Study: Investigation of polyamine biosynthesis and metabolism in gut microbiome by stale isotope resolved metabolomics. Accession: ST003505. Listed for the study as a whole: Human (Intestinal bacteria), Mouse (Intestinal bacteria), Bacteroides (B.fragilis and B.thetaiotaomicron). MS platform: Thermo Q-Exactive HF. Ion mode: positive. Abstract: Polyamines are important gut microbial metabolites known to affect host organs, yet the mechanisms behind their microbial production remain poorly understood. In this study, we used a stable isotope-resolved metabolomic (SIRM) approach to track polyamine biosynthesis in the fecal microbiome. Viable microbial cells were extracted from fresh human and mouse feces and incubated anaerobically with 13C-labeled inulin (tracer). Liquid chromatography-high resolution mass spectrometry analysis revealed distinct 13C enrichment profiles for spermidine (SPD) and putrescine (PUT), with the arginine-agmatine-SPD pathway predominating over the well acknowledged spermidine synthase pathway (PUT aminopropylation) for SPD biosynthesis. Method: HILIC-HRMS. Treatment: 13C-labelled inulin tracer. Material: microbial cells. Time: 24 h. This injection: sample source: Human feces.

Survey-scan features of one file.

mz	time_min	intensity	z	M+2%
104.0709	13.71	6.7e5	-	-
80.0501	13.71	1.7e6	-	-
250.0377	13.71	1.1e6	-	-
101.0601	13.72	6.2e5	-	-
74.0971	13.73	2.5e6	-	-
133.0859	13.76	1.0e6	-	-
115.0867	13.76	5.0e5	-	-
70.0658	13.78	2.0e5	-	-
74.0607	13.82	2.9e6	-	-
133.0859	13.82	1.4e6	-	-
60.0452	13.82	6.8e5	-	-
70.0658	13.83	3.1e5	-	-
136.0214	13.83	1.8e6	-	-
167.0735	13.83	4.1e5	-	-
291.2162	13.83	2.1e5	-	-
133.0859	13.85	1.0e6	-	-
74.0971	13.87	2.8e6	-	-
73.0655	13.89	2.5e6	-	-
133.0859	13.89	1.5e6	-	-
74.0607	13.90	2.0e6	-	-
115.0867	13.90	1.1e6	1	2
246.1809	13.91	1.6e6	1	-
248.1876	13.91	1.2e6	-	-
104.0708	13.91	1.0e6	-	-
60.0452	13.91	1.0e6	-	-
250.1943	13.91	7.9e5	-	-
101.0601	13.91	7.5e5	-	-
251.1976	13.91	5.8e5	-	-
88.0762	13.91	5.8e5	1	-
252.2009	13.91	5.3e5	-	-
249.1909	13.91	5.1e5	-	-
70.0658	13.91	4.4e5	-	-
85.0765	13.91	2.9e5	-	-
136.0214	13.94	1.3e6	-	-
60.0452	13.94	6.4e5	-	-
254.2076	13.94	2.1e5	-	-
73.0655	13.94	1.7e6	-	-
115.0867	13.94	8.3e5	-	-
114.0551	13.94	3.5e5	-	-
253.2043	13.94	3.2e5	-	-
